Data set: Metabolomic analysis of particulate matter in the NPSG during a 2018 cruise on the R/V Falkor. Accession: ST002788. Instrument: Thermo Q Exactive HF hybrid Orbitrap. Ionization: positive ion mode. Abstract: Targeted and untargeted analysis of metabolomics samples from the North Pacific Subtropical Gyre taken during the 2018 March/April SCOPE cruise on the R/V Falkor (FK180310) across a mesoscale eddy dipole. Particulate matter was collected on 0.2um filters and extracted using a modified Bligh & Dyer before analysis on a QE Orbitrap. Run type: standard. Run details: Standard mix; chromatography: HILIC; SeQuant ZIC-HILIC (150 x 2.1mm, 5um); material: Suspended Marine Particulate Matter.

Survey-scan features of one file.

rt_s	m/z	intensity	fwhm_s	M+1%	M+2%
1004	85.051	4.3e4	21	-	-
1004	199.181	4.1e4	154	-	-
1005	182.024	1.5e5	59	-	-
1005	136.105	3.9e4	67	-	-
1005	166.144	3.8e4	13	-	-
1006	125.020	1.9e5	51	-	-
1006	147.113	1.5e5	24	-	-
1006	140.997	9.8e4	43	-	-
1006	84.081	6.8e4	15	-	-
1006	137.056	6.6e4	301	-	-
1006	226.034	5.5e4	62	-	-
1006	244.024	5.2e4	8	-	-
1006	166.086	5.0e4	191	-	-
1006	226.180	4.9e4	70	-	-
1006	324.202	4.9e4	83	-	-
1006	117.091	4.3e4	169	-	-
1006	264.144	4.1e4	64	-	-
1006	108.056	4.1e4	92	-	-
1006	151.123	4.0e4	85	-	-
1007	143.030	3.0e5	55	-	-
1007	223.097	5.6e4	98	-	-
1007	172.133	4.1e4	19	-	-
1008	156.983	1.3e5	379	-	-
1008	83.039	7.9e4	14	-	-
1008	169.134	3.8e4	22	-	-
1009	269.035	5.7e4	75	-	-
1009	81.070	4.8e4	91	-	-
1009	149.096	4.7e4	29	-	-
1010	116.002	2.2e5	138	-	-
1010	83.038	1.4e5	33	-	-
1010	123.965	1.1e5	206	-	-
1010	95.050	8.6e4	23	-	-
1010	239.128	6.0e4	45	-	-
1010	144.031	4.8e4	57	-	-
1010	167.050	4.6e4	7	-	-
1010	151.075	4.1e4	97	-	-
1010	255.123	4.0e4	22	-	-
1010	187.144	3.8e4	21	-	-
1010	284.295	3.7e4	73	-	-
1011	158.027	1.4e5	31	-	-
1011	227.302	4.0e4	47	-	-
1011	115.123	3.9e4	53	-	-
1012	116.989	1.6e5	23	-	-
1012	98.072	1.3e5	72	-	-
1012	169.050	6.3e4	25	-	-
1012	140.082	6.1e4	26	-	-
1012	212.074	4.8e4	21	-	-
1012	308.170	4.7e4	129	-	-
1012	211.097	4.1e4	36	-	-
1012	121.966	2.2e5	305	-	-
1012	216.005	1.8e5	77	-	-
1012	190.956	1.6e5	278	-	-
1012	216.086	1.0e5	47	-	-
1012	197.154	4.5e4	90	-	-
1012	277.199	4.2e4	81	-	-
1012	253.144	4.2e4	69	-	-
1012	177.127	3.8e4	10	-	-
1012	135.117	3.7e4	9	-	-
1013	310.310	5.9e4	59	-	-
1013	192.954	4.8e4	220	-	-
1013	115.095	3.8e4	77	-	-
1014	256.264	5.0e4	81	-	-
1014	135.081	4.3e4	20	-	-
1015	100.113	7.0e4	55	-	-
1015	163.075	4.9e4	188	-	-
1015	271.154	4.4e4	15	-	-
1015	288.180	4.0e4	93	-	-
1015	136.000	3.9e4	11	-	-
1016	141.005	2.9e5	298	-	-
1017	218.139	4.5e4	71	-	-
1017	442.869	4.4e4	81	-	-
1017	145.108	4.0e4	29	-	-
1018	318.112	1.0e5	46	-	-
1018	183.032	7.0e4	17	-	-
1018	309.991	5.3e4	94	-	-
1018	112.051	5.0e4	146	-	-
1018	209.117	4.6e4	152	-	-
1018	186.112	4.6e4	155	-	-
1018	274.165	4.1e4	78	-	-
1018	276.181	3.8e4	33	-	-
1019	145.979	4.7e4	121	-	-
1019	119.069	4.5e4	215	-	-
1019	455.962	4.3e4	27	-	-
1019	274.274	4.0e4	35	-	-
1020	306.191	5.1e4	32	-	-
1020	117.989	4.7e4	27	-	-
1021	308.991	1.1e5	290	-	-
1021	501.914	9.1e4	281	-	-
1021	218.003	8.6e4	23	-	-
1021	217.006	8.0e4	66	-	-
1021	112.087	5.4e4	23	-	-
1021	136.996	4.8e4	25	-	-
1021	255.159	4.5e4	22	-	-
1021	213.149	4.5e4	71	-	-
1021	241.155	4.3e4	81	-	-
1022	241.004	4.5e4	88	-	-
1022	135.066	4.3e4	15	-	-
1022	172.097	3.8e4	6	-	-
1023	112.086	4.5e4	9	-	-
1023	410.971	4.4e4	62	-	-
